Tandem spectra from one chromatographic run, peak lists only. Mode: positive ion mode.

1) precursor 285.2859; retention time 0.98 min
264.9225 71
252.2219 71
247.2397 69
243.2352 97
202.0531 77
181.1609 69
135.1169 91
111.1138 63
110.9127 63
103.0755 100

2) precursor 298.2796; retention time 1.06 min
275.2580 28
258.2484 25
257.2472 100
239.2357 28
237.2191 11
219.1915 7
159.1403 10
111.1138 10
103.0713 7
95.0844 10

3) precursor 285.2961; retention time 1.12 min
243.2281 81
215.1988 74
195.1745 66
187.1674 57
163.1469 100
159.1384 72
139.1201 96
121.1008 57
117.0916 72
103.0720 68

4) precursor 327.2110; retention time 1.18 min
304.2843 7
303.2880 15
286.2809 28
285.2772 100
268.2618 9
267.2655 9
265.2504 8
169.1908 8
123.1199 7
109.0985 9

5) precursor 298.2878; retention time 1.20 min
276.2600 9
275.2560 29
259.2562 11
258.2475 16
257.9533 9
257.2476 100
239.2370 22
219.1915 9
212.9464 10
103.0747 14

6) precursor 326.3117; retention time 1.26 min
303.2898 16
286.2811 22
285.2769 100
267.2704 19
249.2531 6
229.2080 6
187.1632 6
157.1625 6
137.1319 9
111.0802 8

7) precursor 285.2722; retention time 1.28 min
215.2022 49
188.1711 62
167.1423 59
159.1367 72
145.1214 71
135.1172 57
117.0897 100
107.0860 44
103.0735 81
95.0860 63

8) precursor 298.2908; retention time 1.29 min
289.2695 6
276.2612 12
275.2574 26
258.2470 28
257.2462 100
240.2390 7
239.2362 22
128.1559 5
111.1208 5
95.0851 8

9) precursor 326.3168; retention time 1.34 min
307.1392 8
303.2888 12
286.2808 27
285.2789 100
268.2724 8
267.2673 20
195.1729 7
151.1460 8
111.1142 13
109.1022 17

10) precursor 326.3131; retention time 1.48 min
304.2902 9
303.2847 15
286.2808 24
285.2791 100
267.2694 14
265.2517 8
215.2025 7
111.1169 9
109.1019 5
103.0721 5

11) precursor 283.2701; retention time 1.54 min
261.0339 52
247.2434 91
234.9533 50
201.1852 52
179.1842 55
157.1524 52
143.1077 100
139.1095 80
105.0683 57
103.0755 80

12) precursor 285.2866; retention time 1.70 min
265.2481 76
193.1992 61
187.1713 88
173.1537 76
153.1272 83
145.1202 76
131.1031 68
125.0953 100
115.0749 66
107.0946 85

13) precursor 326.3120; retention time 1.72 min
303.2869 20
286.2820 29
285.2777 100
268.2746 8
267.2657 20
215.1889 8
177.9728 8
139.1113 8
137.1304 15
123.1198 8

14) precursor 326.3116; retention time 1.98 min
304.2927 10
303.2863 24
287.2829 6
286.2808 36
285.2773 100
268.2724 12
267.2659 16
249.2614 7
241.0509 6
109.1015 6

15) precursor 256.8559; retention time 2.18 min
205.1764 47
169.9285 47
149.1318 100
145.1245 53
145.0527 74
121.1008 55
115.0651 49
103.0747 47
102.0907 49
97.1022 55

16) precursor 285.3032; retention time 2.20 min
283.2935 70
265.2534 77
262.9391 70
247.2482 100
209.1195 67
177.1647 73
157.9710 97
153.1384 93
113.9822 73
109.1047 67

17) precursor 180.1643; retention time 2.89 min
175.0628 12
164.1360 13
163.1321 100
163.0259 16
154.0742 59
128.0606 12
126.0428 14
119.0538 13
107.0701 46
101.0958 19

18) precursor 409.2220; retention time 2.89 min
363.2065 11
265.0953 41
248.0869 13
247.0849 100
219.0859 8
193.0750 10
175.0618 8
165.0400 9
147.0350 8
131.0377 11

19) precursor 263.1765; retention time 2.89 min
261.1263 3
237.1010 4
235.0602 4
219.0909 10
201.0791 4
193.0745 7
183.1066 4
182.1062 100
163.0269 3
154.0762 5

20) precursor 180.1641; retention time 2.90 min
175.0603 16
164.1384 11
163.1319 100
163.0266 17
154.0742 66
128.0593 11
126.0449 19
108.0739 9
107.0691 67
101.0950 16

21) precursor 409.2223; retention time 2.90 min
266.1003 9
265.0945 36
255.0830 7
248.0945 9
247.0842 100
219.0865 8
185.1141 7
149.0496 21
131.0376 6
129.0231 10

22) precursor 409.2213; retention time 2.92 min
368.9678 7
363.2036 11
266.0898 9
265.0935 31
247.0851 100
177.1620 7
166.0452 7
131.0400 14
129.0221 17
111.0118 7

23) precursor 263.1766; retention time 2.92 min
247.0859 8
235.0668 15
232.0378 12
219.0902 15
217.0531 12
193.0737 8
184.1002 10
182.1068 100
126.0444 12
113.0294 7

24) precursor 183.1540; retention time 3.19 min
164.9736 7
162.0070 14
157.1403 9
156.1375 100
154.0721 7
143.9992 7
141.9553 10
101.9533 7
101.0440 7
100.9301 7

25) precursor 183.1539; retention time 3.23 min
183.1504 41
162.0039 17
159.0773 12
157.1427 19
156.1388 100
153.9586 11
149.0571 11
131.0529 12
113.9609 11
104.0133 10

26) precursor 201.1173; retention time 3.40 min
183.0983 12
180.0183 12
155.1070 11
150.9760 12
135.9457 11
129.0534 41
128.9516 15
123.0470 14
111.0442 100
101.0589 82

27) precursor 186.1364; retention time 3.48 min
181.9459 51
181.1267 37
163.9394 65
163.1135 100
145.9318 42
145.1006 49
143.9934 53

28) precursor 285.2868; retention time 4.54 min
270.2722 46
267.0591 40
253.9233 46
249.0428 40
240.2354 100
238.9472 48
173.1601 38
163.1428 38
103.0746 40
97.1023 38

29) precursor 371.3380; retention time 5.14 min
369.3429 5
269.2625 15
268.2636 100
175.1436 7
123.1243 7

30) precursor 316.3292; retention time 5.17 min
294.8978 59
214.1461 59
198.8721 63
183.0560 72
178.0551 87
150.0589 59
149.0583 100
95.0813 66

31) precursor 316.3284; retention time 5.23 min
226.0851 49
150.0564 40
149.0620 100
144.1633 47
130.9323 49
106.0876 55

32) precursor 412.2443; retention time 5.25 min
395.2144 16
274.1742 12
273.1704 17
201.1116 30
178.0897 11
177.0894 100
135.0800 15
129.0531 19
119.0849 71
107.0852 17

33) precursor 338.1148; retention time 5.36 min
253.1096 100
252.7713 65
230.1057 68
200.0542 59
186.0105 62
151.0982 68
141.9613 62
123.0779 71
113.9736 68
111.1221 59

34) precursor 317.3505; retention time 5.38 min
292.9721 37
253.1098 35
199.1078 43
150.0697 50
149.0596 100
141.9603 31
131.9742 39
106.0366 35

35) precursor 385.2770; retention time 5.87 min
343.8507 30
342.2440 52
341.2475 56
300.8959 31
276.9711 34
219.1118 36
182.1157 100
141.0899 31
138.0884 62
133.0658 44

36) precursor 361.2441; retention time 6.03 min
321.1133 46
271.0444 34
259.0530 36
202.9188 34
201.1216 34
163.0761 100
158.0136 32
105.0333 85

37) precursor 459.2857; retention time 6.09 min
457.1530 12
323.1598 15
310.2045 11
309.2048 20
265.1809 13
235.1284 12
192.1133 14
191.1066 100
173.0960 12
135.0812 17

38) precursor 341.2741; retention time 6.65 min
327.2095 50
293.9327 60
284.8452 48
279.1164 52
260.8481 52
163.0750 100
135.1149 52
119.0835 48

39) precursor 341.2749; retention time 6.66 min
339.1104 69
318.8979 72
294.8367 59
289.1835 63
286.9261 63
273.9062 59
178.0871 78
164.0828 50
163.0754 100
161.0673 84

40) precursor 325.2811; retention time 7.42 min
304.2874 11
303.2939 14
287.2780 10
286.2762 16
285.2775 100
268.2626 12
243.8834 13
137.1305 13
133.0314 9
107.9676 10

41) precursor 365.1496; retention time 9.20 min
363.2313 64
320.8571 58
300.9307 69
247.2453 53
243.0957 53
226.9532 53
214.9705 56
158.9569 44
107.9663 100

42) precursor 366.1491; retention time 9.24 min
349.2653 87
314.9298 54
273.9518 51
243.1022 35
190.0945 54
151.0943 100
143.1244 54
141.1113 68

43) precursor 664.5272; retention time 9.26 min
662.5025 65
658.4662 48
657.0213 42
656.5062 47
656.0024 100
279.7139 42
269.7165 42
160.1422 45
115.1119 42
107.9633 40

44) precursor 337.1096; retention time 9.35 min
291.8775 54
226.2170 56
190.9016 49
184.8883 100
169.1883 51
149.0622 56

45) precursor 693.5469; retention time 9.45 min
691.4430 79
606.3586 69
467.2767 72
429.2908 66
414.8202 66
316.7531 66
286.8314 66
233.1740 69
174.1575 100
116.1146 69

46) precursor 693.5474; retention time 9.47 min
691.5189 77
691.4545 86
690.6016 71
619.4369 66
414.8206 63
234.1763 63
233.1712 100
231.1978 91
173.1583 63
107.9677 77

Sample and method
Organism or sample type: Homo sapiens
Instrument: maXis
Run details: material: skin swab
Project: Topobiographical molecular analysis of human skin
